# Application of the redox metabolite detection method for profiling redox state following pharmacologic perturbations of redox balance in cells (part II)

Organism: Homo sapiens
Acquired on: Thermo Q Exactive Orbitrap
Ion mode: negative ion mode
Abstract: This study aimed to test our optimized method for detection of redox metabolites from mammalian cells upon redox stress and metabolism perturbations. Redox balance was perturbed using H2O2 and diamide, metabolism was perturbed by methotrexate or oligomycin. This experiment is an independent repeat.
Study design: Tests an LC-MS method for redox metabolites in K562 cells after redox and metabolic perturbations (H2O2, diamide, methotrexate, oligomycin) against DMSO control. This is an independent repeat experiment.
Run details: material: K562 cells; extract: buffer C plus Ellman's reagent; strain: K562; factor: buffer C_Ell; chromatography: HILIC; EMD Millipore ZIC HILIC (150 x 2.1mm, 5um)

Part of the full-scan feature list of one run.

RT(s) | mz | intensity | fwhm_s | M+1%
596 | 197.057 | 6.3e5 | 13 | -
596 | 175.033 | 5.3e5 | 15 | -
596 | 137.041 | 4.8e5 | 11 | -
596 | 286.051 | 3.4e5 | 13 | -
596 | 125.766 | 1.7e5 | 13 | -
596 | 98.025 | 1.4e5 | 30 | -
596 | 708.107 | 1.3e5 | 11 | -
596 | 198.986 | 1.2e5 | 15 | -
596 | 205.961 | 1.1e5 | 9 | -
596 | 270.073 | 9.6e4 | 7 | -
596 | 143.046 | 9.0e4 | 9 | -
596 | 100.040 | 7.3e4 | 56 | -
596 | 252.063 | 6.5e4 | 6 | -
597 | 304.076 | 2.5e5 | 11 | -
597 | 303.012 | 9.9e4 | 12 | -
598 | 272.054 | 9.4e5 | 11 | 5
598 | 75.009 | 6.9e5 | 15 | -
598 | 306.066 | 6.6e5 | 12 | -
598 | 675.073 | 6.0e5 | 8 | 22
598 | 251.526 | 4.4e5 | 10 | -
598 | 115.077 | 4.2e5 | 274 | -
598 | 123.999 | 4.1e5 | 19 | -
598 | 503.024 | 3.3e5 | 10 | -
598 | 108.004 | 2.4e5 | 28 | -
598 | 304.047 | 2.2e5 | 11 | -
598 | 308.063 | 1.9e5 | 11 | -
598 | 199.991 | 1.8e5 | 28 | -
598 | 203.050 | 1.7e5 | 13 | -
598 | 205.529 | 1.6e5 | 13 | -
598 | 283.265 | 1.5e5 | 51 | -
598 | 343.021 | 1.5e5 | 7 | -
598 | 156.996 | 1.1e5 | 13 | -
598 | 74.991 | 1.1e5 | 167 | -
598 | 98.967 | 9.6e4 | 30 | -
598 | 145.051 | 7.9e4 | 13 | -
598 | 319.031 | 7.4e4 | 9 | -
598 | 508.055 | 6.8e4 | 9 | -
598 | 239.140 | 6.6e4 | 6 | -
598 | 362.993 | 6.3e4 | 9 | -
599 | 466.003 | 7.3e4 | 14 | -
600 | 368.056 | 8.0e5 | 24 | 23
600 | 435.079 | 6.9e5 | 13 | 21
600 | 841.125 | 5.9e5 | 11 | 31
600 | 363.034 | 3.2e5 | 13 | -
600 | 509.069 | 1.9e5 | 9 | -
600 | 526.040 | 1.7e5 | 14 | -
600 | 502.025 | 1.5e5 | 9 | -
600 | 197.979 | 1.5e5 | 41 | -
600 | 252.021 | 1.4e5 | 7 | -
600 | 306.986 | 1.3e5 | 9 | -
600 | 527.034 | 1.2e5 | 12 | -
600 | 164.057 | 1.2e5 | 19 | -
600 | 275.041 | 1.1e5 | 12 | -
600 | 169.062 | 1.1e5 | 9 | -
600 | 381.045 | 1.1e5 | 9 | -
600 | 250.145 | 9.7e4 | 5 | -
600 | 212.003 | 8.2e4 | 52 | -
600 | 503.354 | 5.9e4 | 4 | -
600 | 236.037 | 5.9e4 | 9 | -
600 | 405.044 | 5.7e4 | 6 | -
601 | 520.122 | 1.8e5 | 10 | -
601 | 251.052 | 9.1e4 | 12 | -
601 | 514.092 | 7.2e4 | 9 | 37
601 | 365.037 | 6.9e4 | 25 | -
602 | 346.056 | 4.5e5 | 13 | 11
602 | 229.012 | 3.2e5 | 14 | -
602 | 76.970 | 1.6e5 | 176 | -
602 | 337.077 | 1.4e5 | 15 | -
602 | 205.160 | 9.2e4 | 48 | -
602 | 157.087 | 9.2e4 | 58 | -
602 | 447.992 | 9.1e4 | 16 | -
602 | 256.236 | 7.6e4 | 12 | -
602 | 229.029 | 6.8e4 | 7 | -
602 | 185.155 | 6.5e4 | 32 | -
602 | 118.999 | 6.0e4 | 9 | -
602 | 303.045 | 5.9e4 | 6 | -
603 | 487.101 | 1.6e5 | 11 | 24
603 | 545.077 | 6.1e4 | 9 | -
604 | 513.088 | 4.9e5 | 10 | -
604 | 446.034 | 3.8e5 | 13 | -
604 | 125.047 | 3.6e5 | 13 | -
604 | 675.122 | 2.1e5 | 8 | 24
604 | 382.043 | 1.6e5 | 8 | -
604 | 529.083 | 1.3e5 | 12 | -
604 | 925.131 | 1.2e5 | 6 | -
604 | 88.004 | 1.2e5 | 161 | -
604 | 731.160 | 1.1e5 | 9 | -
604 | 166.015 | 1.1e5 | 15 | -
604 | 192.991 | 1.1e5 | 11 | -
604 | 736.075 | 8.3e4 | 6 | -
604 | 570.075 | 7.9e4 | 6 | -
604 | 158.127 | 7.1e4 | 45 | -
604 | 542.107 | 6.9e4 | 9 | -
604 | 409.100 | 6.1e4 | 9 | -
604 | 311.977 | 5.6e4 | 11 | -
606 | 88.040 | 1.0e6 | 13 | -
606 | 232.011 | 8.2e5 | 13 | -
606 | 393.095 | 5.9e5 | 11 | 10
606 | 604.132 | 3.7e5 | 9 | 13
606 | 259.023 | 3.2e5 | 11 | -
606 | 386.061 | 3.1e5 | 7 | -
606 | 759.133 | 3.0e5 | 9 | -
606 | 443.048 | 2.8e5 | 11 | -
606 | 429.059 | 2.7e5 | 11 | -
606 | 211.026 | 2.7e5 | 11 | -
606 | 80.965 | 2.2e5 | 6 | -
606 | 449.071 | 1.7e5 | 11 | -
606 | 637.061 | 1.7e5 | 11 | -
606 | 815.171 | 1.6e5 | 9 | -
606 | 102.970 | 1.5e5 | 9 | -
606 | 122.025 | 1.3e5 | 22 | -
606 | 247.976 | 1.3e5 | 12 | -
606 | 865.124 | 1.2e5 | 9 | -
606 | 499.062 | 1.0e5 | 11 | -
606 | 970.170 | 9.0e4 | 9 | -
606 | 166.044 | 8.2e4 | 37 | -
606 | 265.986 | 7.8e4 | 10 | -
606 | 944.143 | 7.5e4 | 11 | -
606 | 341.109 | 7.5e4 | 27 | -
606 | 226.018 | 6.0e4 | 11 | -
608 | 632.103 | 9.8e5 | 8 | 15
608 | 274.105 | 1.9e5 | 12 | 16
608 | 534.065 | 1.3e5 | 9 | -
608 | 274.057 | 7.4e4 | 18 | -
609 | 91.022 | 8.7e5 | 54 | -
609 | 120.981 | 7.0e5 | 11 | -
609 | 289.995 | 5.2e5 | 9 | 10
609 | 298.070 | 4.9e5 | 11 | 12
609 | 130.062 | 4.6e5 | 11 | -
609 | 843.144 | 3.1e5 | 9 | -
609 | 84.009 | 1.8e5 | 48 | -
609 | 817.114 | 1.6e5 | 11 | -
609 | 81.046 | 1.6e5 | 171 | -
609 | 176.936 | 1.4e5 | 13 | -
609 | 494.048 | 1.3e5 | 10 | -
609 | 755.080 | 1.2e5 | 17 | -
609 | 501.031 | 1.2e5 | 8 | -
609 | 313.129 | 1.1e5 | 11 | -
609 | 231.998 | 9.6e4 | 12 | -
609 | 484.075 | 8.9e4 | 10 | -
609 | 403.054 | 8.8e4 | 9 | -
609 | 170.997 | 7.3e4 | 13 | -
609 | 277.928 | 7.1e4 | 13 | -
609 | 288.006 | 6.9e4 | 6 | -
609 | 515.056 | 6.6e4 | 12 | -
609 | 294.050 | 6.3e4 | 10 | -
609 | 261.038 | 6.3e4 | 11 | -
609 | 159.030 | 6.3e4 | 26 | -
609 | 125.024 | 5.7e4 | 15 | -
609 | 157.014 | 5.7e4 | 15 | -
610 | 654.085 | 1.7e5 | 9 | -
611 | 152.989 | 2.8e5 | 58 | -
611 | 313.045 | 2.1e5 | 11 | -
611 | 377.034 | 1.6e5 | 9 | -
611 | 243.099 | 1.5e5 | 10 | -
611 | 186.953 | 1.4e5 | 17 | -
611 | 111.020 | 1.2e5 | 17 | -
611 | 232.946 | 9.3e4 | 19 | -
611 | 493.027 | 8.5e4 | 10 | -
611 | 248.957 | 7.9e4 | 9 | -
611 | 171.066 | 6.4e4 | 45 | -
611 | 203.068 | 5.9e4 | 11 | -
612 | 345.024 | 7.3e5 | 11 | 12
612 | 613.143 | 6.9e5 | 13 | 20
612 | 380.027 | 2.3e5 | 10 | -
612 | 591.064 | 7.6e4 | 9 | -
612 | 465.066 | 6.2e4 | 15 | -
613 | 839.099 | 1.9e5 | 13 | 44
613 | 425.039 | 9.2e4 | 11 | -
613 | 789.146 | 8.3e4 | 17 | -
613 | 103.999 | 7.6e4 | 35 | -
613 | 322.045 | 7.4e4 | 11 | -
613 | 564.964 | 6.3e4 | 5 | -
614 | 260.024 | 2.6e5 | 15 | 13
614 | 377.014 | 2.6e5 | 9 | 19
615 | 379.029 | 8.0e5 | 9 | -
615 | 338.989 | 5.8e5 | 6 | 5
615 | 202.072 | 2.0e5 | 17 | -
615 | 415.077 | 8.6e4 | 17 | -
615 | 335.017 | 7.3e4 | 13 | -
615 | 381.032 | 7.1e4 | 6 | -
615 | 241.218 | 6.2e4 | 27 | -
615 | 135.045 | 6.1e4 | 35 | -
615 | 402.009 | 5.8e4 | 9 | -
615 | 673.056 | 5.7e4 | 9 | -
615 | 193.036 | 5.7e4 | 11 | -
616 | 628.060 | 3.8e5 | 13 | 21
617 | 258.039 | 4.5e5 | 10 | 5
617 | 866.130 | 9.1e4 | 15 | -
619 | 91.022 | 8.4e5 | 7 | -
619 | 149.034 | 1.3e5 | 20 | -
619 | 142.999 | 1.0e5 | 41 | -
619 | 432.559 | 6.6e4 | 15 | 30
619 | 374.087 | 6.4e4 | 13 | -
619 | 131.024 | 6.1e4 | 24 | -
619 | 147.024 | 5.9e4 | 15 | -
622 | 143.108 | 6.1e5 | 62 | -
622 | 253.050 | 4.3e5 | 10 | 7
622 | 80.965 | 2.3e5 | 28 | -
622 | 382.551 | 1.9e5 | 13 | 14
